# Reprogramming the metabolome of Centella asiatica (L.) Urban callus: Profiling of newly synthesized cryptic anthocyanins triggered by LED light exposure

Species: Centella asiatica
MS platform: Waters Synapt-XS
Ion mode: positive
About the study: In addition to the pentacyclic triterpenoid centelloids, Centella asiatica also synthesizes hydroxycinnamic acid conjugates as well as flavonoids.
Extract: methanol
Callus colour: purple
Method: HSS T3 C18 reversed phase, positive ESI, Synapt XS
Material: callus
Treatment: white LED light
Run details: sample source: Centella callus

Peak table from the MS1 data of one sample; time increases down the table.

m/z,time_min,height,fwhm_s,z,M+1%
348.097,1.21,5.0e2,2,-,-
432.200,1.21,4.9e2,1,-,-
373.201,1.22,3.0e2,2,-,-
225.145,1.22,2.5e2,1,-,-
217.143,1.22,2.2e2,2,-,-
300.154,1.22,2.1e2,1,-,-
321.083,1.22,2.8e2,3,-,-
432.204,1.23,4.2e2,2,-,-
201.067,1.23,3.4e2,2,-,-
462.226,1.23,3.2e2,7,1,22
156.091,1.23,3.0e2,3,-,-
384.178,1.24,5.3e2,2,-,-
664.165,1.24,5.2e2,2,-,-
286.175,1.24,3.6e2,1,-,-
209.072,1.24,3.1e2,2,-,-
384.171,1.25,5.0e2,2,-,-
332.584,1.25,3.7e2,1,-,-
263.101,1.25,2.6e2,1,-,-
343.142,1.25,2.3e2,2,-,-
252.073,1.25,6.5e2,2,-,-
248.076,1.25,5.1e2,2,-,-
172.072,1.25,4.1e2,2,-,-
260.142,1.25,2.7e2,2,-,-
304.127,1.26,2.7e2,3,-,-
446.177,1.26,2.4e2,2,-,-
188.115,1.26,4.7e2,2,-,-
454.178,1.26,4.6e2,2,-,-
217.099,1.26,4.4e2,3,-,-
467.114,1.26,4.2e2,3,-,-
280.160,1.26,4.1e2,2,-,-
288.135,1.26,3.2e2,3,-,-
210.079,1.26,3.2e2,3,-,-
304.140,1.26,3.1e2,2,-,-
215.031,1.26,2.7e2,1,-,-
417.183,1.26,2.3e2,2,-,-
426.190,1.27,6.4e2,2,-,-
258.128,1.27,5.9e2,2,-,-
490.199,1.27,5.4e2,2,-,-
136.085,1.27,5.1e2,2,-,-
166.085,1.27,4.4e2,3,-,-
219.149,1.27,4.3e2,2,-,-
454.193,1.27,3.7e2,2,-,-
123.054,1.27,3.3e2,1,-,-
224.109,1.27,3.0e2,2,-,-
439.213,1.27,3.0e2,1,-,-
393.221,1.27,2.9e2,3,-,-
398.184,1.27,2.8e2,1,-,-
116.061,1.27,2.6e2,1,-,-
188.142,1.27,2.5e2,1,-,-
152.064,1.27,2.5e2,2,-,-
244.146,1.27,2.5e2,1,-,-
275.149,1.27,2.3e2,1,-,-
686.299,1.27,2.3e2,2,-,-
362.115,1.27,5.0e2,2,-,-
454.185,1.27,4.9e2,2,-,-
283.160,1.27,4.6e2,2,-,-
256.147,1.27,4.3e2,3,-,-
492.211,1.27,4.2e2,2,1,19
390.202,1.27,4.2e2,2,-,-
204.149,1.27,4.1e2,1,-,-
223.125,1.27,3.4e2,2,-,-
472.177,1.27,3.4e2,2,-,-
131.026,1.27,3.4e2,1,-,-
552.273,1.27,2.8e2,2,1,43
343.194,1.27,2.6e2,2,-,-
152.071,1.27,2.5e2,1,-,-
490.241,1.27,2.4e2,1,-,-
373.209,1.27,2.2e2,2,-,-
270.175,1.27,6.0e2,1,-,-
258.126,1.27,5.6e2,2,-,-
472.184,1.27,3.8e2,3,-,-
160.111,1.27,3.0e2,2,-,-
217.129,1.27,2.9e2,1,-,-
220.100,1.27,2.8e2,4,-,-
433.226,1.27,2.8e2,2,-,-
260.215,1.27,2.6e2,2,-,-
486.201,1.27,2.4e2,2,-,-
318.147,1.27,2.2e2,2,-,-
216.113,1.28,4.2e2,1,-,-
446.191,1.28,3.1e2,3,-,-
212.113,1.28,3.0e2,2,-,-
440.196,1.28,7.0e2,1,-,-
415.217,1.28,3.4e2,2,-,-
170.104,1.29,3.5e2,3,-,-
318.131,1.29,3.4e2,1,-,-
460.227,1.29,3.0e2,3,-,-
493.287,1.29,2.5e2,2,-,-
277.099,1.29,3.2e2,2,-,-
476.217,1.29,3.1e2,2,-,-
366.133,1.29,3.0e2,2,-,-
242.176,1.29,6.1e2,5,-,-
232.106,1.30,6.2e2,2,-,-
194.099,1.30,5.1e2,2,-,-
180.101,1.30,4.3e2,3,-,-
270.178,1.30,3.2e2,2,-,-
184.089,1.30,2.8e2,2,-,-
448.200,1.30,2.6e2,1,-,-
409.141,1.30,2.6e2,2,-,-
297.070,1.30,2.3e2,2,-,-
174.090,1.30,6.4e2,2,-,-
427.208,1.30,5.5e2,2,-,-
428.214,1.30,5.3e2,2,-,-
470.146,1.30,5.3e2,2,-,-
442.174,1.30,4.2e2,2,-,-
402.186,1.30,3.0e2,2,-,-
219.042,1.30,2.8e2,2,-,-
441.190,1.30,2.8e2,1,-,-
429.215,1.30,2.5e2,2,-,-
338.168,1.30,2.3e2,3,-,-
543.167,1.30,2.2e2,2,-,-
388.209,1.30,2.2e2,3,-,-
436.203,1.30,5.0e2,1,2,32
261.059,1.30,4.8e2,2,-,-
228.093,1.30,4.1e2,3,-,-
191.118,1.30,3.8e2,3,-,-
362.120,1.30,2.5e2,1,-,-
391.169,1.30,2.3e2,2,-,-
189.148,1.30,2.2e2,2,-,-
156.089,1.30,2.2e2,10,-,-
383.109,1.31,7.6e2,2,1,20
272.135,1.31,5.3e2,3,-,-
423.124,1.31,4.9e2,2,-,-
438.150,1.31,4.2e2,2,-,-
286.163,1.31,3.2e2,2,-,-
338.174,1.31,2.9e2,2,-,-
184.093,1.31,2.8e2,1,-,-
294.175,1.31,2.6e2,3,-,-
289.076,1.31,2.3e2,6,-,-
214.088,1.31,5.8e2,2,-,-
190.157,1.31,4.2e2,2,-,-
292.187,1.31,2.7e2,1,-,-
213.139,1.32,3.4e2,4,-,-
359.181,1.32,3.3e2,2,-,-
392.143,1.32,2.7e2,2,-,-
288.227,1.32,2.3e2,2,-,-
290.117,1.32,2.2e2,3,-,-
301.150,1.32,3.2e2,2,-,-
203.069,1.32,2.2e2,4,-,-
338.205,1.32,3.8e2,5,-,-
237.152,1.32,3.5e2,3,-,-
442.170,1.32,3.3e2,6,-,-
280.116,1.32,2.5e2,3,-,-
258.144,1.33,4.4e2,2,-,-
220.121,1.33,2.9e2,1,-,-
418.175,1.33,2.5e2,2,-,-
204.139,1.33,4.3e2,2,-,-
310.117,1.33,5.6e2,4,-,-
372.143,1.33,2.7e2,2,-,-
335.184,1.33,2.4e2,1,-,-
358.133,1.35,2.1e2,1,-,-
400.178,1.35,3.3e2,2,-,-
636.321,1.35,2.4e2,3,1,25
383.110,1.36,5.6e2,4,-,-
319.171,1.36,3.5e2,2,1,26
463.234,1.37,2.5e2,3,-,-
308.114,1.37,2.2e2,3,-,-
188.071,1.37,3.3e2,3,-,-
472.182,1.37,2.6e2,2,-,-
338.210,1.37,2.7e2,3,-,-
389.131,1.38,3.2e2,3,-,-
176.108,1.38,3.1e2,2,-,-
310.084,1.38,2.6e2,2,-,-
236.139,1.39,2.4e2,4,-,-
171.161,1.39,2.2e2,4,-,-
174.127,1.39,4.0e2,3,-,-
205.082,1.39,6.3e2,3,-,-
224.145,1.39,3.7e2,7,-,-
280.119,1.39,2.4e2,2,-,-
219.042,1.39,2.1e2,2,-,-
205.080,1.40,7.2e2,2,-,-
195.092,1.40,2.7e2,3,-,-
432.209,1.40,2.6e2,2,1,33
196.110,1.40,2.5e2,1,-,-
294.177,1.40,5.2e2,5,-,-
280.113,1.41,3.2e2,4,-,-
361.181,1.41,5.8e2,4,-,-
153.114,1.43,4.9e2,3,-,-
310.113,1.43,4.6e2,5,-,-
524.234,1.43,3.1e2,2,-,-
320.200,1.43,2.4e2,2,-,-
230.131,1.43,2.3e2,3,-,-
332.206,1.44,2.8e2,2,-,-
270.203,1.44,2.5e2,1,-,-
214.087,1.45,3.0e2,4,-,-
320.194,1.45,2.5e2,3,-,-
460.208,1.45,2.2e2,3,-,-
383.110,1.46,4.5e2,3,-,-
636.319,1.46,2.8e2,2,-,-
460.200,1.46,2.6e2,2,-,-
189.141,1.46,2.4e2,2,-,-
184.075,1.48,6.9e2,3,-,-
412.212,1.48,2.9e2,1,-,-
194.142,1.49,6.0e2,4,-,-
237.151,1.49,2.4e2,3,-,-
233.130,1.50,5.9e2,2,-,-
189.138,1.51,4.5e2,3,-,-
196.131,1.51,4.2e2,5,-,-
237.158,1.51,2.2e2,3,-,-
298.137,1.51,3.5e2,1,-,-
301.159,1.51,2.4e2,2,1,31
280.120,1.52,2.5e2,2,-,-
243.096,1.53,2.4e2,2,-,-
298.142,1.53,2.6e2,2,-,-
524.244,1.53,2.2e2,5,-,-
255.116,1.54,5.0e2,3,-,-
418.175,1.54,3.0e2,2,-,-
224.147,1.54,5.5e2,3,-,-
294.178,1.55,5.4e2,6,-,-
472.185,1.55,5.7e2,3,-,-
235.138,1.56,4.6e2,10,-,-
393.110,1.56,3.9e2,2,-,-
354.314,1.56,2.7e2,6,-,-
203.101,1.56,2.7e2,3,-,-
221.109,1.56,7.0e2,3,-,-
280.118,1.56,3.0e2,3,-,-
372.182,1.56,2.6e2,3,-,-
166.100,1.56,3.4e2,3,-,-
372.175,1.56,2.4e2,1,-,-
203.097,1.56,2.3e2,3,-,-
286.170,1.57,2.2e2,2,-,-
426.230,1.58,4.2e2,3,-,-
253.147,1.58,6.6e2,3,-,-
333.084,1.58,4.3e2,4,-,-
148.055,1.58,2.3e2,7,-,-
284.146,1.59,6.4e2,4,-,-
175.132,1.59,5.9e2,10,-,-
504.202,1.60,7.1e2,3,1,24
317.110,1.60,2.3e2,2,-,-
472.179,1.60,2.2e2,1,-,-
204.103,1.60,6.9e2,4,-,-
250.149,1.60,3.8e2,3,-,-
147.087,1.60,2.9e2,13,-,-
249.078,1.60,2.5e2,3,-,-
426.232,1.61,3.4e2,1,-,-
343.254,1.61,2.2e2,5,-,-
298.136,1.61,3.5e2,2,1,28
247.136,1.62,2.4e2,2,-,-
180.099,1.62,2.4e2,2,-,-
322.139,1.62,3.7e2,3,-,-
447.180,1.62,3.2e2,4,-,-
315.153,1.62,3.1e2,3,-,-
235.135,1.63,3.7e2,2,-,-
343.260,1.63,2.2e2,1,-,-
277.106,1.64,4.5e2,2,-,-
190.123,1.64,4.0e2,3,-,-
185.107,1.64,3.9e2,5,-,-
195.128,1.64,2.8e2,6,-,-
189.137,1.65,2.3e2,4,-,-
253.138,1.65,2.8e2,6,-,-
247.138,1.66,4.5e2,5,-,-
208.080,1.66,2.8e2,3,-,-
203.158,1.66,2.4e2,3,-,-
226.136,1.67,4.7e2,3,-,-
177.109,1.67,2.8e2,3,-,-
171.162,1.67,2.5e2,5,-,-
364.187,1.67,2.6e2,4,-,-
224.141,1.67,2.4e2,2,-,-
371.273,1.67,2.3e2,3,-,-
366.202,1.68,3.5e2,5,-,-
187.121,1.69,2.5e2,2,-,-
354.311,1.69,2.4e2,6,-,-
192.085,1.70,4.2e2,3,-,-
202.123,1.70,3.8e2,2,-,-
224.148,1.70,3.7e2,2,-,-
348.205,1.70,3.1e2,4,-,-
233.131,1.70,2.4e2,3,-,-
204.103,1.70,2.4e2,6,-,-
275.129,1.70,2.3e2,2,-,-
424.234,1.71,2.2e2,5,-,-
271.093,1.71,2.2e2,2,-,-
233.131,1.71,2.4e2,3,-,-
371.266,1.72,2.2e2,4,-,-
393.111,1.72,2.1e2,2,-,-
310.082,1.72,4.2e2,9,-,-
214.136,1.72,3.1e2,3,-,-
504.199,1.72,2.9e2,2,-,-
322.207,1.72,2.8e2,4,-,-
192.082,1.73,3.8e2,3,-,-
194.131,1.73,2.4e2,4,-,-
281.183,1.73,2.2e2,2,-,-
197.105,1.73,2.3e2,1,-,-
175.136,1.74,2.8e2,3,-,-
504.215,1.75,3.4e2,2,-,-
415.212,1.75,2.7e2,3,-,-
249.111,1.75,2.2e2,3,-,-
245.178,1.75,2.2e2,1,-,-
286.097,1.76,5.3e2,4,-,-
504.199,1.76,3.7e2,1,1,24
255.183,1.77,3.0e2,4,-,-
171.162,1.77,2.6e2,4,-,-
476.210,1.77,3.1e2,5,-,-
384.254,1.78,2.6e2,1,-,-
476.220,1.78,2.6e2,3,-,-
460.215,1.78,2.2e2,4,-,-
195.093,1.79,2.9e2,3,-,-
334.087,1.79,2.4e2,5,-,-
291.104,1.80,2.5e2,3,-,-
295.201,1.80,2.3e2,1,-,-
611.226,1.80,4.2e2,3,-,-
318.110,1.80,3.0e2,3,-,-
318.123,1.80,2.2e2,1,-,-
310.083,1.81,4.0e2,6,-,-
354.310,1.82,3.1e2,4,-,-
171.165,1.82,2.1e2,5,-,-
318.107,1.82,2.7e2,2,-,-
373.274,1.82,2.4e2,3,-,-
389.230,1.84,3.6e2,2,-,-
261.040,1.84,3.7e2,2,-,-
354.194,1.84,3.3e2,3,1,33
473.189,1.85,5.3e2,4,1,35
476.222,1.86,6.0e2,3,1,23
171.160,1.86,2.3e2,4,-,-
203.154,1.87,2.4e2,3,-,-
181.110,1.88,2.8e2,2,-,-
310.090,1.88,2.8e2,1,-,-
561.219,1.88,2.5e2,3,1,36
334.092,1.88,2.8e2,2,-,-
606.269,1.89,6.5e2,3,1,22
266.106,1.90,3.5e2,5,-,-
310.080,1.90,2.7e2,5,-,-
340.186,1.90,2.6e2,2,-,-
627.202,1.90,4.1e2,5,-,-
232.077,1.90,2.2e2,1,-,-
358.140,1.90,2.6e2,4,-,-
366.203,1.91,7.0e2,3,-,-
381.109,1.91,2.2e2,3,-,-
226.137,1.92,3.6e2,3,-,-
354.310,1.92,2.6e2,3,-,-
457.172,1.93,7.6e2,3,1,23
460.215,1.93,4.3e2,5,1,27
580.212,1.93,3.0e2,4,-,-
259.151,1.93,2.2e2,1,-,-
335.083,1.93,2.2e2,2,-,-
356.177,1.93,3.2e2,7,-,-
403.210,1.94,4.5e2,3,-,-
365.136,1.94,5.0e2,2,1,27
224.145,1.94,3.3e2,5,-,-
292.151,1.94,2.7e2,2,-,-
612.220,1.95,3.5e2,4,-,-
280.118,1.95,3.2e2,12,-,-
365.131,1.95,5.4e2,5,1,25
384.182,1.96,2.8e2,2,-,-
311.154,1.96,2.3e2,4,-,-
460.208,1.96,2.5e2,2,1,34
354.305,1.97,2.3e2,4,-,-
301.166,1.97,2.6e2,1,-,-
357.104,1.97,2.4e2,5,-,-
263.159,1.98,5.3e2,2,-,-
200.007,1.98,2.3e2,3,-,-
360.176,1.98,6.3e2,6,1,23
373.080,1.98,2.6e2,1,-,-
352.149,1.98,2.4e2,4,-,-
318.116,1.98,2.2e2,2,-,-
295.199,1.99,4.7e2,3,-,-
426.236,1.99,3.4e2,2,-,-
448.176,1.99,3.4e2,2,-,-
209.109,1.99,3.1e2,3,-,-
225.106,1.99,3.0e2,3,-,-
200.001,2.00,2.7e2,5,-,-
342.163,2.01,2.1e2,3,-,-
391.115,2.01,5.0e2,3,-,-
220.174,2.01,3.2e2,1,-,-
347.122,2.01,2.9e2,3,-,-
322.137,2.02,3.3e2,2,-,-
255.167,2.03,4.7e2,3,-,-
358.198,2.04,3.4e2,3,-,-
365.132,2.04,3.3e2,3,-,-
158.973,2.04,2.6e2,13,-,-
366.195,2.05,2.9e2,3,-,-
214.081,2.05,2.6e2,3,-,-
188.144,2.05,3.8e2,3,-,-
204.136,2.05,3.0e2,2,-,-
280.118,2.05,2.9e2,3,-,-
354.310,2.05,2.5e2,3,-,-
265.083,2.05,2.5e2,1,-,-
200.005,2.05,2.2e2,2,-,-
224.143,2.06,2.5e2,3,-,-
360.183,2.06,3.1e2,1,-,-
458.258,2.06,2.4e2,2,-,-
277.161,2.07,2.4e2,2,-,-
323.149,2.07,3.2e2,3,-,-
329.083,2.07,2.2e2,1,-,-
403.200,2.08,3.3e2,2,-,-
382.177,2.08,2.2e2,2,-,-
363.190,2.08,5.4e2,1,1,33
157.109,2.08,3.9e2,1,-,-
204.175,2.08,3.0e2,1,-,-
474.218,2.08,3.0e2,2,-,-
224.149,2.08,2.7e2,2,-,-
231.153,2.08,2.2e2,1,-,-
465.224,2.08,2.2e2,2,-,-
396.148,2.09,4.6e2,1,1,33
479.174,2.09,2.3e2,2,-,-
261.162,2.09,2.6e2,3,-,-
508.239,2.10,7.4e2,1,1,29
190.158,2.10,2.2e2,2,-,-
190.101,2.11,3.9e2,2,-,-
754.328,2.11,2.8e2,1,-,-
335.082,2.11,4.4e2,4,-,-
227.120,2.11,3.2e2,1,-,-
